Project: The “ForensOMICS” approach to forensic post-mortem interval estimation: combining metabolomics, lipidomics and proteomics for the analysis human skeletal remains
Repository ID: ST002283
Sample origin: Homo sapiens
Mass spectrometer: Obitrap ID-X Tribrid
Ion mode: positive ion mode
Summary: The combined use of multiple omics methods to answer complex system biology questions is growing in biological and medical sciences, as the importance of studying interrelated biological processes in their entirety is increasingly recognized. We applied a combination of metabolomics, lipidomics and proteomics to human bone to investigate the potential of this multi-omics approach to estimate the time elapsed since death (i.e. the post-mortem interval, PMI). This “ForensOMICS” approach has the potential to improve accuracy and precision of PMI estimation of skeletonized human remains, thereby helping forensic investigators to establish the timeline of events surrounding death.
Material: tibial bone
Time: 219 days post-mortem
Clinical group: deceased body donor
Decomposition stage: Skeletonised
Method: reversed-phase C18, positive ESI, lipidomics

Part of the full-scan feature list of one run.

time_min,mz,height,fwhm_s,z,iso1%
1.95,755.9952,3.4e5,3,-,-
1.95,799.5186,2.2e5,5,2,78
1.95,877.6630,1.7e5,8,-,-
1.97,741.5013,4.1e5,5,-,-
1.97,882.5675,2.4e5,5,-,-
1.97,395.3634,2.0e5,6,-,-
1.97,463.3427,1.8e5,4,-,-
1.98,812.8340,4.7e5,8,-,-
1.98,808.8310,2.1e5,4,-,-
1.98,546.3735,2.0e5,6,-,-
1.98,358.2952,3.4e5,11,-,-
1.98,558.4175,2.6e5,25,-,-
1.98,777.5058,2.5e5,6,-,-
1.98,757.5231,2.2e5,5,-,-
1.99,552.8492,2.1e5,6,-,-
1.99,459.3680,1.7e5,4,-,-
2.00,371.1630,4.1e5,6,-,-
2.00,733.4808,3.5e5,6,2,98
2.01,422.3841,8.1e5,11,-,-
2.01,572.4331,7.2e5,11,-,-
2.01,408.3685,6.8e5,21,-,-
2.01,857.5974,6.7e5,9,-,-
2.01,849.5586,6.5e5,5,1,73
2.01,836.5882,5.7e5,4,-,-
2.01,1130.6855,5.6e5,5,-,-
2.01,601.4702,5.6e5,16,-,-
2.01,656.4149,5.2e5,2,-,-
2.01,507.3187,5.2e5,5,2,59
2.01,700.4408,5.0e5,4,-,-
2.01,607.0942,4.8e5,14,-,-
2.01,808.4971,4.8e5,2,-,-
2.01,813.1684,4.7e5,6,3,109
2.01,901.6234,4.6e5,3,1,68
2.01,716.5133,4.4e5,15,-,-
2.01,689.4545,4.4e5,7,2,70
2.01,789.1549,4.3e5,2,3,101
2.01,617.4337,4.0e5,2,-,-
2.01,482.3689,3.5e5,43,-,-
2.01,356.2795,3.3e5,11,-,-
2.01,418.3681,3.2e5,6,-,-
2.01,651.1204,3.2e5,7,-,-
2.01,964.7123,3.1e5,6,-,-
2.01,502.3485,3.0e5,5,2,85
2.01,598.4514,3.0e5,20,-,-
2.01,666.1300,3.0e5,10,-,-
2.01,684.5606,2.9e5,7,-,-
2.01,645.4300,2.8e5,6,-,-
2.01,514.3926,2.8e5,5,-,-
2.01,767.5451,2.6e5,7,-,-
2.01,520.3956,2.5e5,3,-,-
2.01,598.4181,2.5e5,6,-,-
2.01,942.6336,2.5e5,3,-,-
2.01,874.5720,2.5e5,5,-,-
2.01,708.4886,2.4e5,10,-,-
2.01,637.1138,2.4e5,4,-,-
2.01,770.5141,2.2e5,3,-,-
2.01,443.3363,2.1e5,13,-,-
2.01,705.5154,2.1e5,8,-,-
2.01,861.6679,2.0e5,18,-,-
2.01,1174.7126,1.9e5,7,-,-
2.01,761.5446,1.8e5,5,-,-
2.01,830.5460,1.8e5,6,-,-
2.01,752.5218,1.8e5,10,-,-
2.01,575.4123,1.8e5,3,-,-
2.01,1140.8170,1.7e5,3,-,-
2.03,480.3344,2.9e5,6,2,48
2.03,667.4432,2.6e5,8,2,81
2.03,711.9699,2.2e5,9,-,-
2.03,891.2010,1.8e5,6,-,-
2.04,612.3888,2.9e5,7,-,-
2.04,578.4364,2.1e5,7,-,-
2.05,1192.7440,5.6e5,7,-,-
2.05,1193.2446,2.8e5,6,-,-
2.05,912.0644,2.2e5,4,-,-
2.06,800.5198,4.7e5,13,1,56
2.06,595.4204,2.8e5,7,-,-
2.06,613.0944,2.0e5,6,-,-
2.07,1183.2278,5.6e5,10,1,110
2.08,781.5898,7.6e5,6,1,36
2.08,854.5816,5.1e5,6,1,55
2.08,528.4083,4.9e5,11,-,-
2.08,551.3947,4.7e5,5,2,47
2.08,807.5152,3.5e5,6,-,-
2.08,758.5139,3.3e5,7,1,44
2.08,573.4075,2.9e5,7,-,-
2.08,607.4568,2.5e5,8,2,94
2.08,470.3321,2.3e5,6,-,-
2.08,358.2586,1.8e5,3,-,-
2.09,1148.7121,2.1e5,6,-,-
2.10,507.3683,3.8e5,6,2,70
2.10,385.1788,2.0e5,6,-,-
2.10,857.5177,2.0e5,7,-,-
2.10,595.9219,1.9e5,6,-,-
2.10,448.3198,1.7e5,5,-,-
2.11,496.3057,5.2e5,5,1,31
2.11,514.3761,3.9e5,6,2,50
2.11,1198.7487,3.8e5,4,2,131
2.11,440.3579,3.5e5,6,-,-
2.11,491.2921,3.0e5,3,-,-
2.11,485.8571,2.7e5,7,-,-
2.11,746.5249,2.6e5,12,-,-
2.11,536.3894,2.5e5,7,2,100
2.11,793.8260,1.9e5,5,3,89
2.12,498.3999,7.2e5,5,-,-
2.12,814.5300,5.9e5,5,1,38
2.12,1036.7698,5.5e5,3,1,65
2.12,747.5656,5.3e5,10,-,-
2.12,1190.2356,5.2e5,8,2,128
2.12,1168.8477,5.1e5,7,1,61
2.12,879.6099,4.9e5,9,-,-
2.12,822.0705,4.9e5,5,-,-
2.12,800.5595,4.8e5,7,-,-
2.12,811.5593,4.7e5,5,-,-
2.12,1080.7966,4.7e5,9,-,-
2.12,1147.7097,4.5e5,3,2,77
2.12,1052.7644,4.4e5,3,-,-
2.12,529.3814,4.4e5,5,2,69
2.12,576.4106,4.2e5,7,-,-
2.12,621.7697,4.1e5,8,3,69
2.12,532.3840,3.6e5,10,-,-
2.12,484.3835,3.6e5,7,-,-
2.12,876.6596,3.5e5,6,-,-
2.12,702.4989,3.5e5,9,-,-
2.12,848.5262,3.4e5,3,-,-
2.12,463.3427,3.3e5,6,-,-
2.12,1140.8172,3.2e5,5,1,55
2.12,771.0505,3.1e5,18,-,-
2.12,636.4784,3.1e5,5,-,-
2.12,790.5500,2.7e5,9,-,-
2.12,945.6498,2.5e5,13,-,-
2.12,996.7023,2.4e5,7,-,-
2.12,598.4883,2.4e5,5,-,-
2.12,1097.7943,2.4e5,15,-,-
2.12,834.5753,2.2e5,5,-,-
2.12,1185.8455,2.1e5,3,-,-
2.12,1009.7425,1.8e5,9,-,-
2.12,867.5324,1.8e5,6,-,-
2.12,804.6033,1.8e5,5,-,-
2.12,640.5351,1.6e5,17,-,-
2.14,485.3557,3.8e5,5,-,-
2.14,488.3581,2.4e5,13,-,-
2.15,392.3737,2.0e5,9,-,-
2.15,436.3995,1.9e5,10,-,-
2.16,665.4985,2.4e5,6,2,87
2.16,470.8520,2.2e5,10,-,-
2.16,389.1119,2.1e5,2,-,-
2.16,724.5087,1.7e5,6,-,-
2.16,820.5973,5.8e5,11,-,-
2.16,864.6238,5.6e5,5,1,30
2.16,520.3549,5.4e5,5,1,53
2.16,740.5882,5.1e5,4,1,43
2.16,878.6396,4.3e5,17,-,-
2.16,492.3639,3.8e5,9,2,42
2.16,760.4765,3.7e5,6,-,-
2.16,902.5189,3.5e5,5,1,58
2.16,371.3272,3.5e5,5,-,-
2.16,694.5198,3.4e5,4,2,57
2.16,716.4512,3.0e5,5,-,-
2.16,908.6499,3.0e5,6,-,-
2.16,922.6655,2.9e5,7,-,-
2.16,541.4502,2.8e5,3,-,-
2.16,480.4260,2.6e5,10,-,-
2.16,738.5731,2.5e5,3,1,48
2.16,1154.7180,2.3e5,6,2,167
2.16,686.5034,2.2e5,31,-,-
2.16,696.5340,2.1e5,5,-,-
2.16,441.3299,1.9e5,10,-,-
2.16,524.4518,1.8e5,4,-,-
2.16,718.5251,1.8e5,8,-,-
2.16,444.3322,1.6e5,7,-,-
2.16,630.4754,1.6e5,9,-,-
2.17,862.5255,1.7e5,5,-,-
2.18,475.2972,2.1e5,4,-,-
2.19,695.5298,3.6e5,6,-,-
2.20,591.4288,3.5e5,6,-,-
2.20,821.6028,1.8e5,10,-,-
2.20,723.5411,1.6e5,8,2,55
2.21,361.2221,2.7e5,5,-,-
2.22,520.3367,2.0e5,10,-,-
2.24,754.6037,2.5e5,4,-,-
2.25,913.5587,6.4e5,6,-,-
2.25,920.5201,5.5e5,5,1,26
2.25,600.3676,4.7e5,5,1,43
2.25,846.4953,3.9e5,6,1,52
2.25,383.0711,2.4e5,2,-,-
2.25,653.4625,2.4e5,5,-,-
2.25,709.5463,1.9e5,6,-,-
2.25,671.1277,1.8e5,6,-,-
2.25,700.4796,1.7e5,6,-,-
2.28,671.4624,2.1e5,7,-,-
2.28,637.1137,2.0e5,24,-,-
2.28,677.4805,1.9e5,7,-,-
2.29,703.5391,6.7e5,8,-,-
2.29,502.3738,5.8e5,5,1,40
2.29,548.7274,4.7e5,7,-,-
2.29,816.6394,4.5e5,4,-,-
2.29,641.7769,4.4e5,3,3,126
2.29,902.1259,4.4e5,2,-,-
2.29,1124.8215,4.4e5,3,-,-
2.29,627.1014,4.2e5,8,3,92
